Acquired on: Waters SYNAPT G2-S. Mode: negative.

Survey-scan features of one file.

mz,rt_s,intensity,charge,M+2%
134.905,33,9.9e2,-,-
313.167,33,3.8e2,-,-
341.104,36,7.5e5,-,-
387.104,36,2.3e5,-,-
377.076,36,2.1e5,-,-
112.997,36,1.7e4,-,-
248.964,36,3.7e3,-,-
89.037,36,2.6e3,-,-
180.981,36,2.4e3,-,-
407.175,36,2.0e3,-,-
316.945,36,1.4e3,-,-
157.021,36,4.9e2,-,-
115.000,39,7.0e2,-,-
165.988,42,1.8e5,-,-
349.193,42,5.6e2,-,-
323.184,45,9.8e2,-,-
193.095,45,7.6e2,-,-
219.108,45,4.7e2,-,-
390.230,48,1.2e5,-,-
265.150,48,1.8e4,1,5
207.145,48,1.5e3,-,-
195.147,48,4.8e2,-,-
309.172,51,4.6e3,1,-
279.164,51,1.2e3,-,-
275.169,51,7.8e2,-,-
421.213,54,1.2e4,-,-
353.194,54,2.5e3,1,-
397.217,54,1.1e3,1,-
323.221,54,8.2e2,-,-
295.226,57,3.9e2,-,-
367.207,62,3.8e2,-,-
307.193,65,1.8e3,1,-
337.200,65,1.7e3,1,-
381.222,68,1.4e3,1,-
425.245,71,7.8e2,-,-
473.262,74,2.3e3,-,-
321.209,74,1.4e3,1,-
351.214,74,1.1e3,-,-
187.945,74,4.7e2,-,-
395.237,80,8.3e2,-,-
335.221,80,7.3e2,-,-
439.258,83,5.2e2,-,-
365.229,86,3.8e2,-,-
966.583,103,3.9e2,1,-
837.418,112,9.5e2,-,-
940.570,120,4.8e2,-,-
253.220,123,6.2e2,-,-
353.135,123,4.4e2,-,-
791.431,123,4.2e2,-,-
473.285,123,3.6e2,-,-
1063.562,138,4.5e2,1,-
805.350,141,4.8e2,-,-
248.963,152,3.0e3,-,-
281.248,152,2.3e3,1,-
154.983,152,1.5e3,-,-
299.257,152,1.3e3,-,-
297.242,152,1.0e3,-,-
204.976,152,9.8e2,-,-
236.109,152,9.8e2,1,-
271.228,152,9.4e2,1,-
174.010,152,9.3e2,-,-
197.970,152,8.6e2,-,-
379.259,152,7.9e2,1,-
211.104,152,6.9e2,-,-
269.213,152,6.3e2,-,-
279.234,152,5.6e2,-,-
221.160,152,5.5e2,-,-
313.235,152,5.0e2,-,-
131.023,152,4.8e2,-,-
361.157,152,4.6e2,-,-
153.983,152,4.6e2,-,-
256.239,152,4.5e2,-,-
544.285,152,4.4e2,-,-
167.116,152,4.3e2,-,-
348.948,152,4.0e2,-,-
241.148,152,3.7e2,-,-
270.209,152,3.6e2,-,-
384.150,164,4.2e2,-,-
737.432,181,5.3e2,-,-
805.350,193,4.4e2,-,-
267.145,210,4.3e2,-,-
355.151,213,3.5e3,-,-
144.933,216,3.8e2,-,-
1064.560,219,8.2e2,-,-
313.163,219,4.6e2,-,-
187.948,219,4.0e2,-,-
515.304,222,6.6e2,-,-
381.236,222,5.5e2,-,-
367.222,222,5.4e2,-,-
395.249,222,4.3e2,-,-
425.242,222,3.9e2,-,-
473.262,225,5.8e2,-,-
381.183,225,5.0e2,-,-
382.168,225,4.9e2,-,-
383.179,228,7.6e3,1,10
501.290,228,3.5e3,1,7
837.416,228,2.2e3,1,25
1063.557,228,1.0e3,-,-
412.178,228,5.8e2,-,-
477.304,228,4.2e2,-,-
